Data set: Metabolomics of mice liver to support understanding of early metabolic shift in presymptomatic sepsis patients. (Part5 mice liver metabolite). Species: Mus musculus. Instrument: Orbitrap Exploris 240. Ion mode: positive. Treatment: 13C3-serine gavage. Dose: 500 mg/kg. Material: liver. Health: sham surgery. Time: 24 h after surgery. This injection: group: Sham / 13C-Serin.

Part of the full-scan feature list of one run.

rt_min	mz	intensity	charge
5.14	320.170	2.5e5	-
5.14	342.166	2.1e5	-
5.14	173.078	1.7e5	-
5.14	239.103	1.7e5	-
5.14	286.176	1.5e5	-
5.14	133.086	1.4e5	-
5.14	168.123	1.3e5	-
5.14	387.271	1.2e5	-
5.14	409.219	1.2e5	-
5.14	187.144	1.1e5	-
5.14	298.141	9.2e4	-
5.16	378.081	5.6e5	-
5.16	346.091	4.5e5	-
5.16	241.118	2.9e5	-
5.16	240.134	2.1e5	-
5.16	296.124	2.1e5	1
5.16	258.145	2.1e5	-
5.16	317.218	1.5e5	-
5.16	496.927	9.5e4	3
5.17	495.248	2.7e5	2
5.17	381.213	1.2e5	-
5.18	291.049	5.1e5	-
5.18	253.093	3.2e5	-
5.18	292.169	3.0e5	-
5.18	159.028	2.8e5	-
5.18	90.055	2.2e5	-
5.18	332.145	1.8e5	-
5.18	293.113	1.6e5	-
5.18	114.055	1.6e5	-
5.18	332.042	1.4e5	-
5.18	138.043	1.4e5	-
5.18	499.287	1.2e5	-
5.18	371.685	9.5e4	-
5.19	166.050	7.5e5	1
5.19	243.183	5.4e5	-
5.19	487.299	5.1e5	1
5.19	253.118	4.8e5	-
5.19	236.128	2.6e5	1
5.19	485.359	2.1e5	-
5.19	271.092	1.8e5	-
5.19	345.214	1.5e5	-
5.19	595.783	1.1e5	-
5.20	400.201	6.0e5	2
5.20	99.044	3.0e5	-
5.20	264.873	1.7e5	-
5.20	539.941	1.4e5	3
5.20	387.271	9.7e4	-
5.20	678.422	9.3e4	-
5.21	359.240	7.3e5	1
5.21	388.219	2.3e5	-
5.21	362.086	1.4e5	-
5.21	535.218	1.3e5	-
5.22	208.133	1.1e6	1
5.22	310.140	9.9e5	1
5.22	244.191	2.9e5	-
5.22	556.309	2.1e5	-
5.22	276.144	1.3e5	-
5.24	86.096	7.0e5	-
5.24	263.889	1.4e5	-
5.24	331.234	9.7e4	-
5.25	72.081	9.3e5	-
5.25	549.617	8.5e5	3
5.25	268.104	7.5e5	-
5.25	211.105	4.7e5	-
5.25	823.921	1.6e5	2
5.25	239.648	1.6e5	-
5.25	548.803	1.6e5	2
5.26	288.144	4.0e5	1
5.26	290.086	3.7e5	-
5.26	283.129	2.5e5	-
5.26	324.192	1.2e5	-
5.26	120.066	9.8e4	-
5.27	219.134	8.0e5	-
5.27	260.160	4.2e5	-
5.27	282.142	2.2e5	-
5.27	171.113	1.8e5	-
5.27	415.719	1.2e5	-
5.27	357.213	1.0e5	-
5.27	131.070	1.0e5	-
5.28	260.197	6.2e5	-
5.28	165.031	2.5e5	-
5.28	283.176	1.2e5	-
5.28	462.220	9.5e4	-
5.30	578.627	7.4e5	3
5.30	359.240	4.2e5	-
5.30	245.100	4.2e5	1
5.30	346.197	3.0e5	-
5.30	240.102	2.6e5	-
5.30	333.192	1.7e5	-
5.31	132.102	8.2e5	-
5.31	235.111	6.0e5	-
5.31	533.235	2.2e5	-
5.31	392.203	1.2e5	-
5.31	544.345	1.2e5	-
5.31	387.271	1.0e5	-
5.31	229.663	8.7e4	-
5.32	320.175	4.4e5	-
5.32	488.283	3.1e5	-
5.32	416.178	2.5e5	-
5.32	402.246	2.1e5	-
5.32	239.137	1.8e5	-
5.33	192.138	8.8e5	1
5.33	133.050	7.5e5	-
5.33	302.196	6.2e5	1
5.33	154.025	3.4e5	-
5.33	385.008	1.8e5	-
5.33	262.165	1.5e5	-
5.33	348.177	1.4e5	-
5.33	122.096	1.0e5	-
5.33	209.092	9.0e4	-
5.34	569.159	1.0e6	-
5.34	136.014	3.4e5	-
5.34	154.038	2.6e5	-
5.34	297.108	2.6e5	-
5.34	115.039	1.9e5	-
5.34	359.229	1.6e5	-
5.34	329.121	1.4e5	-
5.34	316.126	1.3e5	-
5.34	110.035	1.2e5	-
5.34	416.590	1.1e5	-
5.34	345.224	9.6e4	-
5.35	294.145	1.2e6	1
5.35	201.123	6.3e5	-
5.35	279.134	3.0e5	-
5.35	350.218	2.6e5	-
5.35	311.124	1.9e5	-
5.35	235.658	1.8e5	-
5.35	293.113	1.3e5	-
5.37	352.198	4.6e5	-
5.37	441.251	3.0e5	-
5.37	85.028	1.3e5	-
5.38	303.145	6.5e5	1
5.38	276.180	3.8e5	-
5.38	250.144	3.0e5	1
5.38	373.219	2.0e5	-
5.38	612.299	2.0e5	-
5.39	332.170	9.5e5	1
5.39	150.055	3.6e5	-
5.39	230.139	2.7e5	-
5.39	591.655	2.2e5	3
5.39	354.214	1.3e5	-
5.39	81.033	1.1e5	-
5.39	182.081	1.1e5	-
5.39	443.993	1.0e5	-
5.39	101.060	9.0e4	-
5.40	375.235	7.9e5	-
5.40	294.181	7.0e5	1
5.40	276.108	1.9e5	-
5.40	572.648	1.7e5	3
5.40	455.262	1.4e5	-
5.40	380.149	1.0e5	-
5.40	519.260	9.1e4	-
5.41	485.359	9.9e5	1
5.41	411.745	2.7e5	-
5.41	543.638	1.5e5	3
5.41	359.265	1.4e5	-
5.42	407.229	2.6e5	1
5.42	76.039	2.0e5	-
5.42	146.081	2.0e5	-
5.42	278.117	1.7e5	-
5.42	114.066	9.1e4	-
5.43	144.066	5.8e5	-
5.43	225.087	1.9e5	-
5.43	467.741	1.4e5	2
5.43	337.080	1.4e5	-
5.43	235.111	1.1e5	-
5.45	147.047	9.5e5	-
5.45	298.115	6.9e5	1
5.45	318.202	5.8e5	1
5.45	391.201	5.7e5	1
5.45	136.062	5.2e5	-
5.45	494.746	4.4e5	2
5.45	116.071	2.2e5	-
5.45	241.118	1.9e5	-
5.46	69.045	5.2e5	-
5.46	430.225	3.9e5	2
5.46	281.113	3.8e5	-
5.46	144.138	1.2e5	-
5.46	199.144	1.2e5	-
5.47	288.203	8.9e5	1
5.47	465.293	1.7e5	2
5.47	247.129	1.3e5	-
5.47	138.128	1.2e5	-
5.47	551.319	1.0e5	-
5.48	340.198	3.1e5	-
5.48	501.253	3.0e5	2
5.48	361.198	2.3e5	-
5.48	326.854	2.2e5	3
5.48	279.137	1.0e5	-
5.48	451.237	9.7e4	-
5.48	100.112	9.5e4	-
5.49	252.159	7.5e5	1
5.49	332.170	5.7e5	-
5.49	489.778	3.0e5	2
5.49	239.149	2.3e5	-
5.49	256.175	1.6e5	-
5.49	161.092	1.2e5	-
5.49	185.092	9.7e4	-
5.49	341.182	8.9e4	-
5.50	267.097	9.2e5	-
5.50	288.192	3.6e5	-
5.50	120.044	2.8e5	-
5.50	355.198	2.3e5	-
5.50	274.140	2.2e5	-
5.50	432.224	2.0e5	-
5.50	320.175	1.9e5	-
5.50	133.061	1.7e5	-
5.50	362.192	1.6e5	-
5.50	130.050	1.2e5	-
5.50	289.079	1.2e5	-
5.50	310.140	1.1e5	-
5.50	149.961	1.1e5	-
5.51	157.110	1.2e6	1
5.51	274.061	9.5e5	1
5.51	484.756	7.8e5	2
5.51	664.172	6.6e5	1
5.51	215.139	5.9e5	-
5.51	156.104	5.6e5	-
5.51	401.185	5.3e5	-
5.51	219.134	4.7e5	-
5.51	137.087	4.5e5	-
5.51	304.176	3.0e5	1
5.51	138.093	2.5e5	-
5.51	303.166	2.2e5	-
5.51	354.115	2.0e5	-
5.51	439.241	1.6e5	-
5.51	109.092	1.5e5	-
5.51	403.185	1.1e5	-
5.51	315.064	9.7e4	-
5.51	237.087	9.5e4	-
5.51	113.087	9.4e4	-
5.51	291.064	9.3e4	-
5.51	391.997	8.7e4	-
5.52	274.213	1.0e6	1
5.52	231.134	5.7e5	1
5.52	126.118	4.1e5	-
5.52	416.227	4.0e5	-
5.52	69.045	3.4e5	-
5.52	175.134	2.7e5	-
5.52	243.098	2.4e5	-
5.52	281.054	1.6e5	-
5.52	136.081	1.4e5	-
5.52	172.124	1.1e5	-
5.54	104.053	7.2e5	-
5.54	567.877	6.8e5	2
5.54	360.214	3.3e5	2
5.54	276.155	2.7e5	-
5.54	302.160	2.4e5	-
5.54	378.920	2.1e5	-
5.54	298.138	1.9e5	-
5.54	187.108	1.4e5	-
5.55	251.106	6.4e5	-
5.55	667.842	1.4e5	-
5.56	233.150	1.2e6	-
5.56	373.281	6.0e5	-
5.56	307.708	2.3e5	-
5.56	209.102	2.2e5	-
5.56	171.113	2.1e5	-
5.56	134.081	1.8e5	-
5.56	393.135	1.3e5	-
5.57	266.011	8.2e5	1
5.57	131.049	7.6e5	1
5.57	550.163	6.5e5	-
5.57	385.085	5.3e5	-
5.57	375.224	3.9e5	-
5.57	103.054	3.6e5	-
5.57	347.193	3.2e5	-
5.57	549.155	3.1e5	-
5.57	421.256	2.6e5	1
5.57	487.257	1.8e5	2
5.57	413.124	1.7e5	-
5.57	107.049	1.6e5	-
5.57	369.175	1.3e5	-
5.57	317.182	1.2e5	-
5.57	283.014	1.1e5	-
5.57	121.078	1.1e5	-
5.57	352.214	9.7e4	-
5.57	250.039	9.3e4	-
5.58	246.145	2.0e5	-
5.58	208.133	2.0e5	-
5.58	247.111	1.7e5	-
5.58	464.250	1.3e5	-
5.58	437.214	1.0e5	-
5.58	434.579	1.0e5	-
5.58	349.154	8.9e4	-
5.59	418.753	6.6e5	2
5.59	384.772	3.4e5	2
5.59	373.256	2.6e5	-
5.59	150.058	1.3e5	-
5.59	361.245	9.9e4	-
5.60	643.391	4.2e5	2
5.60	429.263	2.8e5	3
5.60	300.217	2.0e5	-
5.60	417.246	1.7e5	-
5.60	555.307	1.2e5	-
5.61	288.192	3.8e5	-
5.61	359.104	2.1e5	-
5.61	281.107	1.7e5	-
5.61	589.308	1.2e5	3
5.63	260.160	1.1e6	1
5.63	133.061	8.0e5	-
5.63	306.112	6.4e5	1
5.63	242.150	2.8e5	-
5.63	328.094	2.6e5	-
5.63	283.129	2.5e5	-
5.63	476.272	2.1e5	-
5.63	222.149	2.1e5	-
5.63	409.245	1.8e5	-
5.63	282.143	1.4e5	-
5.63	338.859	1.3e5	-
5.63	311.687	1.2e5	-
5.64	302.219	9.2e5	1
5.64	485.359	8.8e5	1
5.64	203.139	6.8e5	-
5.64	316.212	6.3e5	-
5.64	570.325	2.8e5	-
5.64	290.171	2.6e5	-
5.64	376.263	2.2e5	-
5.64	221.092	1.2e5	-
5.64	264.159	1.2e5	-
5.65	295.129	8.9e5	1
5.65	275.100	5.8e5	-
5.65	136.076	2.7e5	-
5.65	530.264	2.5e5	2
5.65	419.779	1.0e5	-
5.65	485.963	8.7e4	-
5.66	465.743	2.2e5	2
5.67	332.170	9.3e5	1
5.67	217.105	3.3e5	-
5.67	527.338	1.8e5	3
5.67	100.076	1.7e5	-
5.67	398.142	1.7e5	-
5.67	153.041	1.4e5	-
5.67	319.140	1.2e5	-
5.68	89.060	8.0e5	-
5.68	133.086	6.7e5	1
5.68	177.112	2.8e5	-
5.68	132.102	1.8e5	-
5.68	241.116	1.7e5	-
5.68	173.128	1.4e5	-
5.68	401.287	1.2e5	-
5.68	189.123	1.2e5	-
5.68	201.123	1.2e5	-
5.68	359.240	1.2e5	-
5.68	549.781	9.5e4	-
5.69	377.146	6.9e5	1
5.69	477.293	6.5e5	2
5.69	137.046	4.1e5	-
5.69	292.133	4.0e5	-
5.69	251.077	3.7e5	-
5.69	324.155	3.1e5	-
5.69	494.261	2.8e5	-
5.69	247.129	1.6e5	-
5.69	273.060	1.5e5	-
5.69	444.293	1.3e5	-
5.69	263.889	1.1e5	-
5.70	468.245	2.4e5	1
5.72	233.149	3.8e5	-
5.72	616.322	2.4e5	3
5.72	505.611	1.0e5	3
5.72	318.191	8.9e4	-
5.72	404.161	8.7e4	-
5.73	72.081	4.4e5	-
5.73	225.121	3.7e5	-
5.73	268.127	1.7e5	-
5.73	104.071	1.7e5	-
5.73	421.275	1.1e5	-
5.73	604.219	9.3e4	-
5.74	246.145	1.1e6	1
5.74	522.667	4.9e5	3
5.74	229.118	2.6e5	-
5.74	340.198	1.9e5	-
5.74	317.161	1.8e5	-
5.74	315.109	1.5e5	-
5.74	331.234	9.9e4	-
5.74	228.134	9.7e4	-
5.75	256.850	3.9e5	3
5.75	413.607	1.8e5	3
5.75	283.175	1.7e5	-
5.75	373.281	1.5e5	-
5.75	286.176	1.5e5	-
5.75	369.219	1.3e5	-
5.75	357.747	1.2e5	-
5.75	354.079	9.6e4	-
5.76	300.202	2.9e5	-
5.76	494.264	1.4e5	2
5.76	365.182	1.3e5	-
5.76	558.325	1.1e5	-
5.76	505.256	9.5e4	-
5.77	261.145	8.7e5	1
5.77	281.150	4.5e5	-
5.77	283.104	3.9e5	-
5.77	137.046	2.8e5	-
5.77	279.134	2.1e5	-
5.77	359.240	1.5e5	-
5.77	430.230	1.4e5	2
5.77	664.786	1.1e5	2
5.77	502.256	1.0e5	2
5.77	304.187	8.8e4	-
5.79	132.958	1.2e6	1
